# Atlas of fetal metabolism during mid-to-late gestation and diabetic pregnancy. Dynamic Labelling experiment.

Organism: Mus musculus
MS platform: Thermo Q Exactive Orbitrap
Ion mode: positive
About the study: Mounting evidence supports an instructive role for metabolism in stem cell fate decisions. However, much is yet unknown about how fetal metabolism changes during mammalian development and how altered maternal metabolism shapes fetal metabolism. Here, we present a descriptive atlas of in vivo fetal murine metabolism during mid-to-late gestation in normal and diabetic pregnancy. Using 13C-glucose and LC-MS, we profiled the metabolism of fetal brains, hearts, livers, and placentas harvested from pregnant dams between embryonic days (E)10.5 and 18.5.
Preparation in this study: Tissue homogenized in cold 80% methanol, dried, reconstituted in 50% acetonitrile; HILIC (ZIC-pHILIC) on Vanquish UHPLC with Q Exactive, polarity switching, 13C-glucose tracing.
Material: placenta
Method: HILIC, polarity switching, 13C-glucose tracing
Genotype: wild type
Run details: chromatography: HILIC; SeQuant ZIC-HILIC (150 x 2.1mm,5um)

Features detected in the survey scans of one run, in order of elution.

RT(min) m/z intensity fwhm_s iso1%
19.54 291.1694 3.8e3 39 -
19.54 213.1840 3.8e3 128 -
19.54 160.9666 3.4e3 23 -
19.54 162.0758 3.3e3 108 -
19.54 182.1172 3.1e3 65 -
19.60 193.0944 6.4e4 528 -
19.60 256.9831 1.6e4 382 -
19.60 251.9776 9.2e3 322 -
19.60 154.0441 5.9e3 321 -
19.60 312.9436 4.9e3 190 -
19.60 132.1018 4.6e3 109 -
19.60 410.0169 4.3e3 125 -
19.60 344.2268 4.2e3 82 -
19.60 124.0505 3.8e3 59 -
19.60 223.1684 3.2e3 231 -
19.60 346.9810 3.2e3 13 -
19.60 203.0523 2.7e3 33 -
19.65 145.0186 4.7e4 20 -
19.65 687.9237 4.9e3 190 -
19.65 452.3199 3.5e3 381 -
19.65 213.1115 3.5e3 62 -
19.65 285.1798 3.1e3 39 -
19.65 166.0860 3.0e3 86 -
19.65 398.8733 2.7e3 33 -
19.70 318.9378 6.0e3 493 -
19.70 186.1851 2.9e3 30 -
19.70 282.9246 2.8e3 26 -
19.76 293.9334 1.1e4 338 -
19.76 313.9329 3.7e3 95 -
19.76 174.0132 2.7e3 56 -
19.81 216.9531 7.5e3 272 -
19.81 554.8135 6.3e3 342 -
19.81 356.8908 3.6e3 40 -
19.81 393.9048 2.8e3 86 -
19.87 378.8991 1.5e4 399 -
19.87 335.9437 4.8e3 303 -
19.87 229.1431 3.8e3 59 -
19.87 461.1375 3.1e3 33 -
19.93 280.9827 6.8e3 376 -
19.93 353.9204 4.4e3 40 -
19.93 476.8361 3.5e3 207 -
19.93 317.9332 3.3e3 30 -
19.93 200.1839 3.1e3 76 -
19.93 207.1740 2.6e3 27 -
19.98 198.0007 6.4e4 442 -
19.98 274.9933 1.7e4 362 -
19.98 209.0683 1.6e4 365 -
19.98 198.9999 4.1e3 82 -
19.98 431.8897 3.8e3 40 -
19.98 151.0751 3.4e3 56 -
19.98 194.1366 3.2e3 85 -
19.98 201.1119 3.2e3 76 -
20.04 233.9671 6.2e4 345 -
20.04 155.9900 2.2e4 338 -
20.04 179.9901 1.7e4 395 -
20.04 400.8815 8.1e3 495 -
20.04 334.9096 6.6e3 399 -
20.04 126.0548 4.2e3 82 -
20.04 240.1222 3.1e3 43 -
20.04 258.9662 2.5e3 43 -
20.09 145.0186 4.9e4 23 -
20.09 311.9441 2.6e4 355 -
20.09 199.9969 4.5e3 309 -
20.09 238.9346 3.3e3 66 -
20.09 149.0958 3.2e3 33 -
20.09 184.0966 3.1e3 53 -
20.09 340.9149 3.0e3 33 -
20.09 215.0161 2.8e3 69 -
20.09 434.3330 2.4e3 16 -
20.15 257.9670 2.4e4 409 -
20.15 569.9544 5.3e3 279 -
20.15 240.1701 3.8e3 88 -
20.15 181.0858 3.2e3 43 -
20.15 105.0701 2.9e3 43 -
20.20 274.9434 6.5e4 445 -
20.20 352.9203 2.8e4 432 -
20.20 212.0771 1.3e4 351 -
20.20 390.8761 7.6e3 256 -
20.20 275.9429 7.6e3 352 -
20.20 212.1302 7.0e3 30 -
20.20 234.9667 6.3e3 227 -
20.20 316.9119 4.7e3 319 -
20.20 183.1378 4.2e3 307 -
20.20 178.9859 3.8e3 436 -
20.20 376.0299 2.9e3 23 -
20.20 151.0864 2.9e3 16 -
20.20 137.0595 2.8e3 40 -
20.20 370.1850 2.6e3 23 -
20.26 212.0751 7.8e3 13 -
20.26 338.9065 7.7e3 259 -
20.26 112.0758 7.2e3 23 -
20.26 156.0025 6.8e3 233 -
20.26 156.9901 3.8e3 502 -
20.26 222.9454 3.6e3 62 -
20.26 140.1068 3.0e3 23 -
20.26 234.9226 2.6e3 46 -
20.31 144.0427 1.5e4 438 -
20.31 250.9937 9.1e3 262 -
20.31 260.9425 7.0e3 204 -
20.31 277.9568 6.9e3 217 -
20.31 213.1229 4.4e3 230 -
20.31 454.8548 4.0e3 230 -
20.31 663.9655 4.0e3 164 -
20.31 193.1581 3.5e3 30 -
20.31 188.1282 3.5e3 59 -
20.31 168.1016 3.2e3 16 -
20.37 453.8711 7.6e3 256 -
20.37 360.9014 6.1e3 276 -
20.37 195.1379 4.8e3 197 -
20.37 223.9798 4.6e3 425 -
20.37 121.0269 4.5e3 210 -
20.37 206.0666 4.1e3 173 -
20.37 231.1336 3.8e3 122 -
20.37 85.0652 3.4e3 53 -
20.37 279.1005 3.3e3 86 -
20.37 209.1284 2.9e3 46 -
20.37 162.0702 2.8e3 36 -
20.42 127.0502 5.6e3 438 -
20.42 388.2528 3.3e3 92 -
20.42 130.0320 2.9e3 102 -
20.42 151.0501 2.8e3 40 -
20.48 234.0887 5.5e3 62 -
20.48 176.0917 3.2e3 23 -
20.48 299.9560 3.1e3 49 -
20.48 229.1068 2.9e3 26 -
20.48 179.1063 2.8e3 30 -
20.48 195.1128 2.6e3 23 -
20.53 145.0186 5.0e4 36 -
20.53 294.9301 6.8e3 141 -
20.53 126.0536 3.8e3 46 -
20.53 227.1389 3.1e3 49 -
20.59 180.0024 1.6e4 319 -
20.59 112.0757 7.9e3 23 -
20.59 143.0701 5.0e3 378 -
20.59 212.0661 4.1e3 55 -
20.59 93.0702 3.6e3 92 -
20.59 209.1538 3.6e3 39 -
20.59 232.1174 2.6e3 36 -
20.64 102.0132 7.9e4 85 -
20.64 297.9594 2.4e4 478 -
20.64 251.0539 1.3e4 408 -
20.64 312.8990 6.8e3 452 -
20.64 212.1172 5.7e3 46 -
20.64 177.1272 4.2e3 469 -
20.69 138.0912 2.9e3 30 -
20.69 244.1177 2.5e3 16 -
20.75 416.8709 1.0e4 332 -
20.75 163.0387 5.5e3 541 -
20.75 124.0504 3.2e3 46 -
20.75 157.1334 3.0e3 43 -
20.75 120.0556 2.9e3 59 -
20.75 371.3143 2.8e3 39 -
20.80 298.9221 5.3e3 445 71
20.80 84.0812 3.7e3 29 -
20.80 200.1279 3.7e3 451 -
20.80 238.1791 3.1e3 20 -
20.80 438.8531 3.1e3 85 -
20.86 374.9023 5.5e4 529 -
20.86 656.2505 8.8e3 158 31
20.86 178.9558 8.1e3 348 -
20.86 454.8688 5.4e3 509 -
20.86 225.1229 5.2e3 285 -
20.86 445.1186 4.2e3 23 -
20.86 534.8398 3.8e3 65 -
20.86 174.0132 3.1e3 13 -
20.86 235.0747 3.1e3 20 -
20.91 394.8889 5.0e3 266 -
20.91 146.0809 4.5e3 535 -
20.91 194.1366 3.9e3 115 -
20.91 237.0762 3.2e3 26 -
20.91 238.9343 3.2e3 39 -
20.91 418.8919 3.2e3 95 -
20.91 298.9141 3.0e3 210 -
20.91 249.1846 3.0e3 29 -
20.91 211.8474 2.8e3 42 -
20.97 158.1649 6.0e3 239 -
20.97 98.0967 3.2e3 66 -
20.97 471.8819 2.9e3 33 -
21.02 95.0606 4.7e4 13 -
21.02 215.1021 7.1e3 259 -
21.02 297.9249 6.6e3 455 -
21.02 156.0419 3.8e3 42 -
21.02 285.1799 3.5e3 62 -
21.07 256.9330 1.6e4 412 -
21.07 494.8479 1.0e4 319 -
21.07 100.9792 4.5e3 328 -
21.07 315.9282 4.2e3 213 -
21.07 200.9384 3.7e3 49 -
21.07 344.2269 3.7e3 95 -
21.07 350.0505 3.4e3 46 -
21.13 129.1273 6.3e3 354 -
21.13 212.1172 5.3e3 39 -
21.13 222.9952 4.1e3 167 -
21.13 810.7381 4.0e3 203 -
21.13 188.1282 3.7e3 76 -
21.13 126.0547 3.6e3 43 -
21.13 376.8900 3.0e3 26 -
21.18 145.0185 5.0e4 23 -
21.18 351.9364 2.3e4 422 -
21.18 212.1144 1.0e4 95 -
21.18 462.1449 7.7e3 627 -
21.18 690.7935 7.0e3 138 -
21.18 118.0686 4.7e3 470 -
21.18 85.0652 3.5e3 59 -
21.18 225.1840 3.4e3 17 -
21.18 137.0594 3.4e3 46 -
21.24 120.1019 6.6e4 92 -
21.24 156.9866 1.3e4 289 -
21.24 212.0609 7.8e3 197 -
21.24 171.1012 5.5e3 105 -
21.24 158.0962 4.2e3 121 -
21.24 240.1222 3.3e3 59 -
21.24 212.3415 2.7e3 36 -
21.29 197.0166 5.1e4 372 -
21.29 199.9801 9.5e3 279 -
21.29 137.0247 4.2e3 440 -
21.29 445.1186 4.0e3 105 -
21.29 244.9449 3.9e3 111 -
21.29 201.1228 2.8e3 43 -
21.29 354.9087 2.7e3 23 -
21.35 296.9253 5.9e4 505 -
21.35 219.9824 2.0e4 438 -
21.35 138.0548 6.4e3 561 -
21.35 195.9824 5.7e3 328 -
21.35 354.0347 4.2e3 92 -
21.35 262.1430 4.2e3 128 -
21.35 567.9788 3.5e3 43 -
21.40 102.0132 7.7e4 85 -
21.40 445.1636 3.5e4 223 20
21.40 254.0628 9.7e3 305 -
21.40 140.0704 5.8e3 167 -
21.40 571.9500 4.0e3 102 -
21.40 231.1337 4.0e3 98 -
21.40 212.1392 4.0e3 154 -
21.40 290.9171 3.7e3 178 -
21.40 206.9427 3.6e3 39 -
21.40 188.0916 2.9e3 26 -
21.40 274.9586 2.9e3 59 -
21.40 352.9367 2.9e3 26 -
21.46 174.0006 5.7e4 362 -
21.46 145.0186 5.1e4 88 -
21.46 196.9667 2.8e4 425 -
21.46 273.9593 2.2e4 375 -
21.46 423.1816 1.5e4 161 -
21.46 212.0780 1.4e4 134 -
21.46 212.1211 4.7e3 72 -
21.46 95.0399 4.1e3 108 -
21.51 450.0093 8.4e3 266 -
21.51 202.0680 6.7e3 535 -
21.51 186.9117 4.3e3 62 -
21.51 199.1325 3.6e3 124 -
21.51 476.8361 3.2e3 30 -
21.51 212.0499 3.2e3 43 -
21.51 224.1269 2.9e3 30 -
21.57 78.0135 1.1e4 223 -
21.57 96.0640 4.3e3 36 -
21.57 264.1585 4.2e3 147 -
21.62 195.0875 2.7e4 346 -
21.62 278.9146 6.3e3 398 -
21.62 612.8163 5.3e3 368 -
21.62 232.1172 3.7e3 72 -
21.62 84.0813 3.5e3 85 -
21.62 237.0761 3.3e3 46 -
21.62 138.0911 2.9e3 23 -
21.68 172.0964 1.2e4 538 -
21.68 278.9404 5.3e3 342 -
21.68 186.0452 4.9e3 322 -
21.68 108.0446 3.6e3 26 -
21.68 250.8913 3.6e3 56 -
21.68 210.1128 3.4e3 50 -
21.73 212.1274 9.7e3 102 -
21.73 229.1068 3.6e3 65 -
21.73 393.9047 3.2e3 72 -
21.79 212.1030 5.0e4 246 -
21.79 141.0656 5.1e3 458 -
21.79 133.0858 4.0e3 26 -
21.79 227.2005 3.5e3 59 -
21.79 454.8550 3.1e3 30 -
21.84 162.0450 1.4e4 223 -
21.84 155.0700 7.5e3 555 -
21.84 213.1839 4.9e3 76 -
21.84 235.9640 4.5e3 210 -
21.84 160.9667 4.2e3 105 -
21.84 153.0656 3.6e3 256 -
21.90 212.0844 7.5e4 259 -
21.90 153.1020 4.8e3 511 -
21.90 97.0763 3.8e3 105 -
21.90 410.0172 3.8e3 56 -
21.90 452.3201 3.5e3 63 -
21.90 261.1588 3.3e3 49 -
21.90 234.9224 2.7e3 26 -
21.95 215.0939 3.4e4 434 -
21.95 188.0242 1.0e4 213 -
21.95 300.9220 8.9e3 395 -
21.95 122.0028 8.5e3 170 -
21.95 545.9969 7.9e3 355 -
21.95 194.0979 6.4e3 488 -
21.95 340.9148 4.1e3 98 -
21.95 173.0166 4.0e3 170 -
21.95 352.9366 3.2e3 33 -
21.95 238.9346 3.2e3 29 -
22.01 120.1019 7.0e4 92 7
22.01 252.0482 1.2e4 488 -
22.01 174.9846 9.1e3 226 -
22.01 204.1225 4.2e3 72 -
22.01 240.1701 3.8e3 26 -
22.01 279.1005 3.6e3 72 -
22.01 370.1849 3.5e3 30 -
22.01 229.1431 3.3e3 76 -
22.01 141.0544 3.2e3 33 -
22.01 111.0918 3.1e3 26 -
22.01 312.9436 2.9e3 36 -
22.01 277.0942 2.8e3 26 -
22.06 282.9246 4.1e3 147 -
22.06 146.9801 3.5e3 39 -
22.06 217.0062 3.4e3 33 -
22.12 143.1064 1.7e4 434 -
22.12 376.8995 5.4e3 187 -
22.12 213.1231 4.4e3 26 -
22.12 137.0248 3.9e3 82 -
22.12 810.7381 3.5e3 20 -
22.17 126.0541 5.6e3 62 -
22.17 209.1284 4.4e3 111 -
22.17 201.1119 4.0e3 95 -
22.17 124.0505 3.4e3 59 -
22.17 224.1271 3.3e3 42 -
22.17 170.0923 3.0e3 33 -
22.17 188.0916 3.0e3 29 -
22.17 216.1222 2.9e3 23 -
22.23 212.1053 7.4e4 384 6
22.23 212.0863 6.7e4 207 -
22.23 121.0188 3.6e4 239 -
22.23 139.0292 1.6e4 200 -
22.23 212.1113 1.3e4 272 -
22.23 338.8939 1.1e4 341 -
22.23 178.9686 9.5e3 295 -
22.23 156.9741 6.8e3 227 -
22.23 179.1063 3.8e3 29 -
22.23 346.9810 3.8e3 33 -
22.23 175.0002 3.5e3 164 -
22.23 253.1790 3.4e3 69 -
22.28 241.1539 4.5e4 485 15
22.28 196.0803 1.7e4 300 -
22.28 112.0758 8.9e3 89 -
22.28 256.1650 3.6e3 36 -
22.28 174.0132 3.5e3 76 -
22.28 184.0966 3.4e3 29 -
22.33 163.0291 3.4e4 322 -
22.33 212.1083 2.6e4 364 16
22.33 212.1172 5.8e3 59 -
22.33 228.1227 5.2e3 532 -
22.33 216.0947 4.6e3 348 -
22.33 132.1018 4.5e3 128 -
22.33 268.1033 4.3e3 528 -
22.33 118.0686 4.0e3 39 -
22.33 97.0079 3.5e3 29 -
22.39 96.0239 1.7e4 292 -
22.39 212.0631 7.1e3 52 -
22.39 585.9891 6.5e3 378 -
22.39 294.0554 6.0e3 325 -
22.39 212.0698 5.4e3 36 -
22.39 174.1121 4.5e3 56 -
22.39 152.0703 4.4e3 177 -
22.39 280.1206 4.3e3 65 -
22.39 196.0886 3.2e3 23 -
22.44 219.1739 1.6e4 548 -
22.44 165.0084 6.9e3 220 -
22.44 169.0968 4.4e3 164 -
22.44 98.0715 3.9e3 128 -
22.44 212.0499 3.5e3 33 -
22.44 93.0702 3.2e3 32 -
22.44 212.3411 2.8e3 16 -
22.50 240.1417 1.9e4 461 -
22.50 278.9274 1.0e4 288 -
22.50 372.0322 5.5e3 230 -
22.50 141.1020 5.2e3 183 -
22.50 244.9321 5.0e3 55 -
22.50 155.0813 3.8e3 137 -
22.50 340.9147 3.7e3 19 -
22.50 153.0656 3.4e3 26 -
22.50 490.0021 3.2e3 49 -
22.50 110.1047 2.8e3 13 -
22.55 200.9501 1.3e4 312 -
22.55 129.0909 8.0e3 338 -
22.55 322.9043 5.1e3 108 -
22.55 199.0959 4.4e3 167 -
22.55 421.1719 4.1e3 32 -
22.55 76.0762 3.1e3 55 -
22.55 158.0268 3.1e3 72 -
22.55 133.0858 2.7e3 36 -
22.61 218.9482 5.1e4 431 -
22.61 300.8966 1.5e4 131 -
22.61 362.8967 1.5e4 134 -
22.61 400.8555 9.6e3 65 -
22.61 240.9428 8.6e3 36 -
22.61 444.8453 8.3e3 39 -
22.61 188.1753 6.2e3 75 -
22.61 300.9092 6.1e3 23 -
22.61 280.9349 4.9e3 16 -
22.61 124.0968 4.4e3 79 -
